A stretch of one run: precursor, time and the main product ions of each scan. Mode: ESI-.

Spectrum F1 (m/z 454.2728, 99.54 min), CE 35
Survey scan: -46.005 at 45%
406.777 <1>
408.364 <100>
436.025 <5>

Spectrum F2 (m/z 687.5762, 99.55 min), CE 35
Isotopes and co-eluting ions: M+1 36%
279.317 <5>
280.232 <2>
281.258 <4>
311.294 <5>
343.280 <2>
413.199 <3>
417.014 <2>
477.433 <2>
514.814 <3>
533.803 <2>
598.556 <5>
614.726 <2>
626.140 <6>
627.206 <2>
641.164 <9>
641.781 <100>
642.768 <5>
643.595 <10>
651.347 <4>
669.419 <5>
671.424 <16>
672.203 <2>

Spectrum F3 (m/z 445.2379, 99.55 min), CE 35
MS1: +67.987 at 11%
180.141 <5>
257.112 <4>
271.310 <4>
288.731 <3>
319.339 <5>
327.067 <5>
332.010 <6>
337.379 <11>
355.277 <22>
365.340 <3>
381.164 <100>
383.416 <7>
389.424 <13>
391.063 <3>
399.178 <9>
400.210 <16>
401.230 <18>
407.330 <8>
409.305 <5>
427.291 <28>
437.301 <3>
440.151 <5>

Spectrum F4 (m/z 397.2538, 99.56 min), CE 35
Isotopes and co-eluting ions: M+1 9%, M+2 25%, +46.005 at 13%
189.160 <10>
214.941 <4>
251.165 <12>
267.317 <8>
281.343 <4>
302.187 <4>
307.011 <6>
313.084 <12>
327.305 <6>
333.118 <8>
335.359 <9>
343.342 <63>
351.403 <6>
353.428 <40>
354.269 <7>
355.043 <5>
357.045 <6>
359.332 <16>
364.978 <5>
369.135 <19>
379.337 <100>
380.156 <14>

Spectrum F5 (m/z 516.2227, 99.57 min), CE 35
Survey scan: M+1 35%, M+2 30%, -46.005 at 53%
308.065 <16>
331.882 <9>
336.385 <11>
346.996 <18>
374.216 <12>
400.384 <19>
410.433 <12>
416.401 <18>
444.853 <27>
447.415 <19>
454.332 <14>
455.773 <15>
459.433 <13>
467.285 <20>
470.240 <100>
471.265 <17>
472.302 <21>
473.205 <30>
497.743 <47>
498.655 <52>
499.504 <16>
501.330 <23>

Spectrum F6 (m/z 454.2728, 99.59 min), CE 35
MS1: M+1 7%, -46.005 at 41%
408.385 <100>
435.371 <1>
436.115 <5>

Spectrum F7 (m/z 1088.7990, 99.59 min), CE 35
652.164 <6>
660.004 <8>
713.893 <14>
724.827 <12>
742.417 <32>
758.374 <41>
760.549 <32>
838.168 <29>
839.442 <16>
879.292 <30>
881.760 <5>
913.999 <50>
998.923 <10>
1043.584 <55>
1044.600 <100>
1072.479 <80>
1075.218 <13>
1086.299 <23>

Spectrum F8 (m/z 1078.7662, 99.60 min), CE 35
714.695 <1>
748.524 <15>
749.559 <34>
750.608 <100>
805.999 <1>
926.873 <1>
991.373 <3>
992.252 <4>
1017.599 <2>
1061.065 <4>
1070.971 <5>

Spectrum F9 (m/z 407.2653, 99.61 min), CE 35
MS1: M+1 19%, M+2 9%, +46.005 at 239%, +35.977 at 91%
389.370 <64>
390.377 <100>

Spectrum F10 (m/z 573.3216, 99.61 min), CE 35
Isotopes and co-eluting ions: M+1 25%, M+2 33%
243.078 <1>
265.324 <2>
275.255 <2>
320.357 <1>
386.270 <1>
429.656 <4>
431.431 <1>
443.453 <2>
446.359 <1>
454.488 <1>
485.428 <2>
487.272 <1>
517.513 <1>
519.508 <100>
527.448 <3>
529.075 <10>
538.755 <1>
554.611 <1>
555.542 <8>
556.342 <1>

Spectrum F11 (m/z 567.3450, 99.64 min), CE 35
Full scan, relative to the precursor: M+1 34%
259.056 <2>
330.974 <2>
340.186 <3>
354.239 <2>
371.328 <5>
381.224 <2>
397.333 <2>
428.314 <3>
440.365 <13>
443.120 <2>
480.013 <2>
480.692 <2>
491.520 <28>
505.480 <3>
508.100 <7>
521.474 <7>
523.460 <100>
531.376 <2>
533.390 <2>
537.111 <2>
549.416 <25>
550.314 <6>

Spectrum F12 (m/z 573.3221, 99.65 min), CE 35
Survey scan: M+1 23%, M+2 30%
225.101 <1>
315.911 <1>
327.288 <2>
357.696 <3>
403.150 <4>
419.475 <2>
422.352 <2>
443.133 <4>
501.519 <1>
515.108 <2>
516.987 <1>
519.519 <100>
527.152 <3>
529.287 <17>
531.163 <1>
535.403 <4>
537.981 <1>
541.021 <2>
541.775 <1>
555.301 <8>
556.114 <1>
569.621 <1>

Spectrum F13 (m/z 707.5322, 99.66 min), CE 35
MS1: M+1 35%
299.323 <62>
353.261 <11>
407.103 <12>
457.037 <7>
507.461 <17>
524.100 <7>
551.224 <8>
567.351 <11>
577.703 <15>
583.422 <8>
634.185 <7>
635.701 <11>
644.969 <24>
653.404 <74>
661.142 <45>
663.291 <48>
664.028 <10>
669.392 <14>
675.657 <13>
676.740 <15>
688.856 <100>
689.971 <29>

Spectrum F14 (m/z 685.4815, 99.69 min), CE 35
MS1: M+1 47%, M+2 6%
279.259 <100>
347.321 <2>
353.295 <3>
405.338 <3>
415.061 <6>
423.423 <8>
497.650 <3>
505.221 <5>
538.509 <7>
543.541 <4>
553.444 <5>
601.322 <3>
619.241 <3>
624.049 <2>
625.295 <5>
625.898 <6>
639.637 <4>
649.531 <7>
657.768 <3>
667.422 <12>
668.134 <23>
668.735 <6>

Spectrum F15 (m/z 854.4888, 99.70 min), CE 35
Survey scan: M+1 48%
478.201 <3>
479.247 <5>
524.349 <4>
525.308 <3>
555.520 <2>
556.312 <2>
686.195 <2>
726.450 <3>
758.595 <8>
759.545 <7>
767.207 <3>
771.447 <2>
775.750 <3>
808.211 <30>
809.489 <100>
810.506 <5>
811.703 <5>
817.409 <2>
818.815 <2>
819.570 <3>
824.373 <3>
837.403 <4>

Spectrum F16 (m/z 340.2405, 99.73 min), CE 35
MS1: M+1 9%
131.929 <2>
149.031 <100>
150.019 <2>
173.995 <10>
183.111 <6>
184.049 <6>
189.182 <8>
196.789 <4>
203.244 <10>
207.128 <13>
256.122 <24>
271.204 <10>
278.303 <3>
295.206 <3>
296.186 <12>
308.047 <4>
312.260 <6>
321.270 <29>
322.226 <47>
323.315 <4>
325.022 <9>
326.401 <2>

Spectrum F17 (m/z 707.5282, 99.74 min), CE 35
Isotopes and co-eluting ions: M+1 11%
299.327 <100>
397.350 <11>
431.406 <9>
460.418 <9>
501.193 <8>
509.353 <8>
513.400 <9>
537.430 <19>
547.787 <10>
573.487 <27>
629.616 <11>
633.325 <18>
645.199 <27>
647.589 <12>
660.724 <18>
661.502 <39>
663.325 <58>
669.389 <10>
671.527 <19>
688.829 <7>
689.803 <66>
690.584 <16>

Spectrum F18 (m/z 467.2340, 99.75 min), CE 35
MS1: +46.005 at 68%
404.473 <2>
421.465 <1>
423.409 <2>
448.703 <9>
449.374 <100>
450.333 <30>
451.345 <5>
452.247 <2>

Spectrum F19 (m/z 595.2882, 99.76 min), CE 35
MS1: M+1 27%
223.141 <45>
240.985 <39>
279.311 <40>
315.066 <100>
333.061 <17>
411.234 <9>
433.267 <9>
435.495 <8>
450.282 <9>
515.857 <6>
519.185 <8>
523.527 <13>
527.280 <13>
533.850 <7>
539.441 <15>
541.351 <38>
543.487 <9>
550.471 <7>
551.486 <46>
576.757 <25>
577.450 <38>
578.710 <46>

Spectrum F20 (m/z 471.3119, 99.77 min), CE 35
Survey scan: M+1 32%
319.311 <10>
409.407 <4>
427.438 <100>
453.386 <4>

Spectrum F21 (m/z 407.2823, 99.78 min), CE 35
389.371 <100>

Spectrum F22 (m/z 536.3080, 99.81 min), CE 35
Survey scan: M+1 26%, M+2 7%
170.194 <14>
254.981 <6>
328.713 <7>
422.149 <15>
444.310 <9>
448.884 <8>
452.881 <17>
462.864 <18>
464.321 <23>
467.891 <33>
474.098 <19>
476.525 <10>
490.337 <28>
492.259 <18>
494.265 <21>
498.156 <6>
499.220 <18>
500.292 <14>
515.468 <14>
517.851 <41>
519.314 <100>
521.242 <33>

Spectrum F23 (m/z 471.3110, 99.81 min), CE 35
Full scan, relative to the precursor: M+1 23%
319.275 <7>
409.442 <4>
426.332 <2>
427.397 <100>
452.339 <1>
453.420 <3>
455.299 <1>

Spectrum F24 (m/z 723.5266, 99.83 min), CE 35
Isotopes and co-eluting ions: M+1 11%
256.224 <100>
258.921 <26>
329.340 <36>
401.301 <47>
470.126 <36>
535.463 <47>
581.122 <25>
620.686 <58>
639.182 <50>
647.294 <52>
649.327 <51>
667.476 <64>
669.565 <78>
677.318 <55>
678.812 <96>
679.475 <46>
687.361 <34>
691.504 <69>
703.896 <38>
704.988 <96>
705.879 <75>
706.510 <55>

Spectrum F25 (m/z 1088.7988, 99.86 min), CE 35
443.413 <11>
548.362 <7>
586.843 <5>
703.038 <4>
712.357 <12>
713.524 <54>
741.578 <24>
745.273 <6>
758.614 <8>
759.423 <82>
794.114 <23>
824.671 <7>
845.188 <10>
853.967 <6>
940.043 <6>
1018.629 <10>
1028.145 <4>
1031.806 <8>
1043.778 <100>
1045.642 <11>
1071.277 <33>
1072.915 <19>

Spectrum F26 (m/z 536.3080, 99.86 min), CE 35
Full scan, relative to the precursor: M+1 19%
175.146 <5>
271.071 <5>
285.092 <5>
293.814 <10>
297.067 <11>
351.181 <5>
380.452 <8>
404.319 <9>
423.238 <6>
435.273 <6>
450.984 <12>
460.345 <6>
469.022 <7>
490.328 <10>
491.437 <13>
492.320 <17>
504.282 <8>
505.435 <5>
518.271 <100>
519.094 <26>
520.349 <23>
521.915 <5>

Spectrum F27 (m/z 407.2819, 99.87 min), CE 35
389.349 <100>

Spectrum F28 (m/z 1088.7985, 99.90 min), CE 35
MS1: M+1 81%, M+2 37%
518.469 <5>
550.565 <4>
643.516 <2>
645.163 <6>
659.416 <3>
699.732 <5>
712.649 <2>
713.433 <22>
740.822 <2>
742.059 <3>
758.143 <4>
788.470 <2>
811.691 <4>
871.415 <4>
922.493 <2>
941.064 <2>
947.974 <7>
1012.372 <7>
1042.630 <29>
1043.706 <100>
1071.649 <7>
1073.310 <3>

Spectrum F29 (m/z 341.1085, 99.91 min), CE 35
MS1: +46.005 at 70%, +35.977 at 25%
113.042 <6>
119.027 <8>
125.030 <5>
129.848 <5>
143.164 <4>
148.890 <37>
150.056 <7>
161.001 <23>
179.009 <61>
188.192 <4>
208.166 <5>
239.139 <4>
270.216 <4>
273.032 <10>
281.211 <10>
287.186 <9>
296.987 <27>
312.360 <7>
321.654 <4>
323.160 <100>
324.979 <14>
326.006 <6>

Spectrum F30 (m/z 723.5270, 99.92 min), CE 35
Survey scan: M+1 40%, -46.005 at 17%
256.265 <60>
297.219 <67>
314.932 <48>
367.660 <36>
387.444 <65>
405.443 <52>
447.357 <25>
516.988 <34>
542.381 <42>
550.519 <24>
573.296 <38>
583.416 <27>
605.630 <47>
617.189 <36>
643.456 <28>
647.433 <60>
666.231 <31>
679.349 <60>
687.404 <34>
696.076 <48>
705.043 <100>
705.972 <25>

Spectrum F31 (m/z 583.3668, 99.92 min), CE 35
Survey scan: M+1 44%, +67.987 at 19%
209.178 <16>
253.112 <26>
309.181 <95>
313.367 <19>
318.206 <43>
368.971 <22>
380.371 <31>
463.559 <58>
476.281 <23>
491.434 <31>
507.685 <23>
512.732 <17>
521.533 <29>
527.156 <26>
535.989 <43>
537.109 <100>
539.384 <73>
540.471 <99>
547.144 <28>
563.334 <26>
565.310 <100>
567.433 <22>

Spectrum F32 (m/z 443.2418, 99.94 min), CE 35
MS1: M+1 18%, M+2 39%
150.921 <10>
179.073 <10>
221.114 <14>
259.307 <12>
271.263 <9>
277.070 <19>
283.317 <16>
292.976 <19>
309.744 <16>
355.302 <17>
367.885 <14>
369.423 <15>
371.401 <10>
386.268 <10>
387.436 <100>
388.392 <16>
389.431 <48>
399.313 <71>
424.506 <24>
425.338 <52>
434.263 <13>
439.095 <10>

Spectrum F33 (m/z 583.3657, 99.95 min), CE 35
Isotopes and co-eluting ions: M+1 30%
210.089 <25>
229.093 <21>
273.732 <28>
323.343 <29>
328.146 <17>
423.289 <24>
425.688 <32>
434.500 <28>
463.334 <22>
481.573 <100>
494.540 <21>
509.213 <31>
527.472 <23>
528.179 <23>
536.740 <56>
537.594 <45>
539.034 <80>
539.683 <47>
540.431 <60>
551.351 <22>
564.976 <74>
565.764 <19>

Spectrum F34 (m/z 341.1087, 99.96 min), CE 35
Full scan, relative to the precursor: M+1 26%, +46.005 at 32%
101.088 <12>
112.932 <14>
118.917 <9>
142.910 <12>
148.943 <27>
161.065 <16>
179.005 <100>
182.983 <3>
183.822 <3>
184.874 <6>
213.191 <5>
214.082 <6>
228.148 <4>
269.111 <4>
277.096 <7>
287.157 <4>
295.143 <6>
297.048 <38>
321.192 <5>
322.258 <25>
323.299 <79>
325.404 <16>

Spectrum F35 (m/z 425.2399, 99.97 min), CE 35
226.939 <4>
271.147 <14>
311.315 <4>
325.150 <8>
347.165 <7>
353.322 <18>
363.345 <10>
365.245 <13>
371.126 <13>
375.364 <7>
378.659 <11>
379.416 <35>
380.418 <5>
381.355 <23>
382.660 <4>
388.837 <10>
389.448 <4>
406.192 <13>
407.385 <100>
408.063 <9>
413.197 <10>
422.989 <5>

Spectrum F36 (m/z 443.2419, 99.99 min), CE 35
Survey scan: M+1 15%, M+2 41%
151.109 <9>
241.229 <9>
253.054 <20>
277.206 <29>
317.185 <8>
333.047 <9>
348.400 <10>
353.309 <14>
367.439 <8>
369.422 <52>
371.387 <9>
381.384 <13>
387.364 <100>
388.129 <22>
389.468 <12>
397.335 <8>
398.864 <30>
399.465 <23>
407.443 <36>
424.101 <31>
425.376 <65>
426.473 <16>

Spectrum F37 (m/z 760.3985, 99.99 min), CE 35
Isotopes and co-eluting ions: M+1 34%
269.193 <16>
348.393 <21>
448.974 <13>
487.497 <15>
493.472 <13>
507.293 <93>
535.123 <40>
553.880 <21>
577.660 <17>
621.199 <12>
679.919 <20>
684.609 <12>
704.687 <20>
713.515 <40>
714.316 <57>
728.837 <22>
730.036 <38>
741.923 <28>
742.555 <48>
743.784 <75>
744.734 <21>
745.670 <100>

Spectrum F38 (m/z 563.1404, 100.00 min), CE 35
269.135 <100>
291.330 <1>
311.185 <3>
413.352 <1>
431.273 <21>
443.188 <3>
478.982 <1>
519.389 <3>
543.293 <3>
544.482 <3>
545.562 <4>

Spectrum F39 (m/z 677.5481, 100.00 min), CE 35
345.990 <13>
377.339 <16>
410.774 <17>
454.437 <25>
460.220 <51>
505.351 <15>
543.124 <19>
545.316 <14>
553.632 <20>
575.255 <15>
600.567 <15>
615.315 <50>
618.448 <36>
619.953 <22>
631.433 <43>
633.431 <77>
634.158 <28>
647.784 <14>
649.923 <28>
657.497 <18>
659.052 <100>
659.966 <45>

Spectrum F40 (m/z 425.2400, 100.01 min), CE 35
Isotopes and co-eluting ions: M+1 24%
231.153 <5>
270.119 <4>
283.341 <6>
293.178 <5>
325.183 <7>
327.297 <5>
329.123 <5>
337.327 <13>
341.181 <17>
351.334 <18>
353.303 <29>
361.173 <8>
364.866 <9>
377.363 <6>
379.258 <44>
381.295 <20>
395.330 <9>
398.929 <4>
404.458 <4>
407.133 <100>
408.190 <14>
409.310 <7>

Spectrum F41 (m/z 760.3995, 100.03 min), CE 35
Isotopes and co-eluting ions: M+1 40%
254.957 <11>
324.285 <12>
468.418 <34>
493.651 <14>
505.241 <10>
507.311 <100>
509.658 <11>
613.304 <13>
617.386 <10>
670.843 <12>
698.494 <10>
701.987 <12>
713.763 <20>
714.690 <58>
716.682 <20>
717.653 <26>
726.227 <9>
737.275 <16>
741.585 <10>
742.518 <46>
743.680 <62>
745.657 <33>

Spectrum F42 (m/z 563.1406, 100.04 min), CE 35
267.727 <1>
269.042 <100>
293.153 <2>
309.004 <1>
410.667 <2>
414.660 <1>
431.299 <21>
443.255 <3>
468.370 <1>
507.603 <1>
526.375 <1>
528.565 <1>
532.324 <2>
543.230 <5>
544.650 <2>
545.569 <2>
547.337 <2>

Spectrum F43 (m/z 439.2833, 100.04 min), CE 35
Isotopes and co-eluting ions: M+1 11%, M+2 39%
197.159 <21>
297.187 <8>
323.303 <13>
324.228 <13>
325.270 <10>
330.837 <14>
339.381 <10>
350.002 <8>
354.920 <8>
365.140 <15>
367.346 <13>
369.335 <12>
377.288 <81>
381.208 <12>
393.906 <13>
395.190 <100>
403.291 <9>
411.397 <32>
417.981 <8>
420.375 <39>
421.302 <99>
435.134 <11>

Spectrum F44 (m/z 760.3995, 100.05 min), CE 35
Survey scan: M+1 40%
235.045 <11>
425.207 <8>
457.541 <8>
474.831 <16>
507.379 <100>
508.367 <27>
509.417 <15>
535.497 <10>
549.493 <9>
643.609 <7>
689.281 <10>
699.658 <10>
711.345 <15>
715.320 <23>
717.393 <44>
724.988 <8>
729.846 <9>
743.134 <53>
743.783 <66>
744.665 <35>
745.558 <37>
746.619 <85>

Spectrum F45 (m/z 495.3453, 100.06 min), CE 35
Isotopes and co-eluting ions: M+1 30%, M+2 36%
225.899 <3>
231.084 <2>
241.866 <2>
285.282 <3>
328.162 <4>
340.072 <2>
381.123 <2>
407.110 <2>
430.984 <100>
433.504 <6>
441.705 <2>
449.340 <7>
451.384 <13>
452.802 <2>
458.089 <2>
459.428 <5>
476.156 <5>
477.461 <43>
478.509 <12>
479.530 <6>
480.389 <7>
485.875 <3>

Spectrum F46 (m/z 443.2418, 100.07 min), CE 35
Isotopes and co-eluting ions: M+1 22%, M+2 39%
216.941 <5>
285.287 <5>
311.241 <6>
352.353 <18>
357.395 <7>
370.284 <19>
373.413 <7>
381.085 <100>
385.319 <14>
388.346 <16>
389.660 <10>
390.459 <5>
399.030 <7>
400.756 <13>
409.203 <14>
412.911 <14>
426.710 <14>
427.377 <8>
427.989 <7>
429.336 <6>
438.109 <5>
439.241 <5>

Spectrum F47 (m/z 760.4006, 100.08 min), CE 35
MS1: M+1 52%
255.914 <16>
291.288 <30>
318.091 <12>
347.238 <29>
394.657 <13>
406.778 <16>
468.113 <31>
468.882 <13>
493.476 <21>
506.811 <34>
507.516 <64>
508.446 <43>
516.249 <19>
549.470 <11>
714.650 <30>
715.832 <16>
717.400 <46>
727.872 <18>
743.595 <83>
744.729 <100>
745.830 <98>
746.731 <47>

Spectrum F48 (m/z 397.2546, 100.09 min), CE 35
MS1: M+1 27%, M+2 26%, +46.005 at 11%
130.968 <7>
194.950 <11>
231.100 <9>
243.276 <8>
258.219 <8>
265.066 <7>
277.287 <7>
281.108 <9>
305.156 <10>
313.293 <11>
325.402 <64>
339.377 <13>
343.359 <100>
351.353 <15>
353.161 <44>
354.192 <16>
361.080 <10>
367.411 <8>
369.379 <8>
377.318 <39>
379.279 <99>
380.447 <6>

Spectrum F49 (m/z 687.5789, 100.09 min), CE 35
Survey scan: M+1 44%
228.223 <2>
270.207 <2>
321.219 <2>
416.041 <2>
569.528 <4>
573.195 <1>
587.619 <2>
595.294 <2>
626.380 <1>
633.201 <1>
637.463 <1>
641.709 <100>
642.609 <6>
643.334 <16>
645.119 <3>
648.072 <2>
658.429 <2>
662.916 <2>
669.291 <18>
671.314 <9>
671.984 <2>
672.738 <2>

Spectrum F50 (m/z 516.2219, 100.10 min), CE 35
178.972 <17>
192.048 <19>
221.064 <10>
278.238 <19>
381.138 <12>
392.187 <8>
411.397 <12>
435.668 <14>
445.702 <25>
455.154 <8>
470.490 <100>
472.340 <68>
473.420 <32>
475.236 <20>
479.109 <8>
485.364 <8>
488.220 <31>
489.286 <15>
497.593 <34>
499.517 <21>
500.967 <8>
509.332 <8>

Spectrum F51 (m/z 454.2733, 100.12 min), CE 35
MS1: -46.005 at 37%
407.401 <9>
408.422 <100>
435.932 <5>

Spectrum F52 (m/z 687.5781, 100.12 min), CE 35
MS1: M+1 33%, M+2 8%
250.987 <1>
255.108 <4>
279.257 <3>
281.316 <1>
391.247 <2>
395.346 <2>
429.283 <2>
474.507 <3>
559.538 <2>
561.824 <2>
573.517 <2>
603.517 <3>
607.400 <2>
617.680 <1>
626.293 <3>
629.501 <1>
641.640 <100>
642.515 <4>
651.387 <4>
654.568 <2>
669.462 <16>
670.854 <2>

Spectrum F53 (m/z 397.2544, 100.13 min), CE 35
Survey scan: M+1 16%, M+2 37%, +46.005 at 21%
122.918 <4>
190.971 <4>
195.144 <5>
222.984 <2>
253.153 <6>
263.288 <2>
267.285 <4>
278.092 <2>
297.263 <8>
311.320 <11>
313.364 <4>
343.353 <100>
351.355 <26>
353.295 <52>
355.196 <10>
359.431 <2>
361.335 <13>
376.420 <3>
379.181 <87>
380.322 <11>
381.328 <4>
382.020 <7>

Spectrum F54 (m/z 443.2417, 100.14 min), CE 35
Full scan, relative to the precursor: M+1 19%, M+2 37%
309.301 <8>
323.302 <9>
328.363 <7>
339.366 <11>
352.369 <20>
353.370 <11>
361.121 <6>
365.065 <11>
369.141 <17>
370.369 <73>
381.117 <100>
383.426 <14>
388.420 <13>
389.443 <10>
399.383 <13>
400.392 <28>
401.481 <23>
407.391 <7>
409.383 <11>
413.350 <18>
426.400 <19>
427.229 <43>

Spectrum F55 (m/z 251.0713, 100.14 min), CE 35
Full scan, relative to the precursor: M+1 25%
82.020 <2>
124.965 <9>
153.193 <5>
157.183 <5>
160.903 <2>
175.204 <3>
179.213 <4>
181.174 <9>
189.011 <4>
192.858 <7>
194.177 <2>
196.999 <6>
205.174 <6>
207.147 <29>
208.133 <14>
212.267 <4>
222.100 <23>
222.991 <40>
232.004 <2>
233.076 <100>
235.253 <12>
236.297 <2>

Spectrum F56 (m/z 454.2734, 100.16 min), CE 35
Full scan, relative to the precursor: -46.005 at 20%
407.349 <22>
408.346 <100>
436.293 <4>

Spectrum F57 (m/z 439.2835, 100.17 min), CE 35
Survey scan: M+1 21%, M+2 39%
145.139 <7>
172.993 <3>
187.195 <3>
219.069 <6>
236.288 <7>
255.288 <5>
331.160 <7>
355.200 <4>
367.307 <4>
368.891 <16>
375.330 <3>
383.288 <10>
387.322 <3>
392.779 <4>
395.266 <100>
403.366 <21>
407.139 <3>
410.793 <6>
411.462 <6>
421.193 <62>
422.681 <12>
423.708 <9>

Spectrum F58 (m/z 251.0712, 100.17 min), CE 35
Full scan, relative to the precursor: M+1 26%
80.893 <12>
96.955 <11>
153.147 <7>
165.155 <4>
174.184 <9>
178.800 <6>
193.088 <8>
195.004 <6>
197.174 <3>
206.098 <8>
206.967 <100>
208.127 <6>
209.193 <27>
211.127 <4>
222.080 <10>
223.260 <62>
224.052 <12>
233.099 <89>
235.093 <13>

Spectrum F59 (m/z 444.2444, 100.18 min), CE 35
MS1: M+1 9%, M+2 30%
202.225 <2>
210.268 <1>
237.262 <1>
260.074 <1>
266.243 <2>
289.264 <1>
295.116 <1>
307.355 <9>
308.377 <3>
369.382 <100>
371.347 <1>
383.880 <1>
387.359 <12>
388.414 <2>
389.387 <2>
393.385 <1>
398.413 <1>
399.430 <3>
401.452 <1>
407.414 <5>
408.430 <2>
425.247 <5>

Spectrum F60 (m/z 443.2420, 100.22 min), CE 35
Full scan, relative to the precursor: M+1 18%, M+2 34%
144.965 <1>
188.004 <1>
261.254 <2>
310.089 <1>
315.130 <2>
329.335 <1>
330.202 <1>
351.418 <24>
352.396 <5>
369.365 <100>
370.368 <33>
387.321 <6>
388.422 <4>
390.451 <2>
397.975 <3>
399.421 <7>
400.437 <2>
408.242 <1>
425.488 <4>
426.347 <3>
428.493 <1>

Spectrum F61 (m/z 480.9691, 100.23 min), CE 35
168.924 <22>
212.898 <14>
218.856 <31>
229.038 <10>
231.150 <11>
255.218 <18>
281.033 <92>
326.370 <10>
331.131 <85>
391.660 <11>
421.498 <16>
423.232 <19>
433.452 <11>
434.394 <100>
435.330 <52>
436.298 <42>
448.379 <11>
449.327 <32>
462.550 <65>
463.378 <62>
466.326 <12>
479.308 <12>

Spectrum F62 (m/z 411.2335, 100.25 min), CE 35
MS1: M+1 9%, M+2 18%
200.020 <5>
255.273 <4>
276.129 <9>
324.200 <5>
339.312 <81>
341.397 <7>
343.409 <6>
349.367 <18>
351.314 <7>
352.995 <14>
357.241 <40>
365.659 <23>
367.266 <56>
375.333 <12>
376.347 <9>
379.424 <7>
383.119 <15>
390.340 <9>
391.273 <15>
392.384 <58>
393.402 <100>
395.069 <9>

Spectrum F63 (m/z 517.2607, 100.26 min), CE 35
174.996 <2>
209.208 <2>
223.218 <3>
317.062 <3>
349.329 <2>
387.064 <2>
391.658 <2>
418.008 <2>
425.225 <3>
454.235 <5>
459.149 <4>
461.365 <5>
463.428 <100>
471.234 <6>
472.889 <6>
473.522 <4>
481.221 <10>
485.407 <8>
499.396 <27>
501.409 <9>
510.327 <4>
513.011 <3>

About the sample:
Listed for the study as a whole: Petroselinum crispum, blank sample
Acquired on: LTQ-FT (Thermo Fisher Scientific)
Run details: organism: Petroselinum crispum; treatment: cultivation shelf grown; tissue: root
Data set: LC-MS analysis of parsley
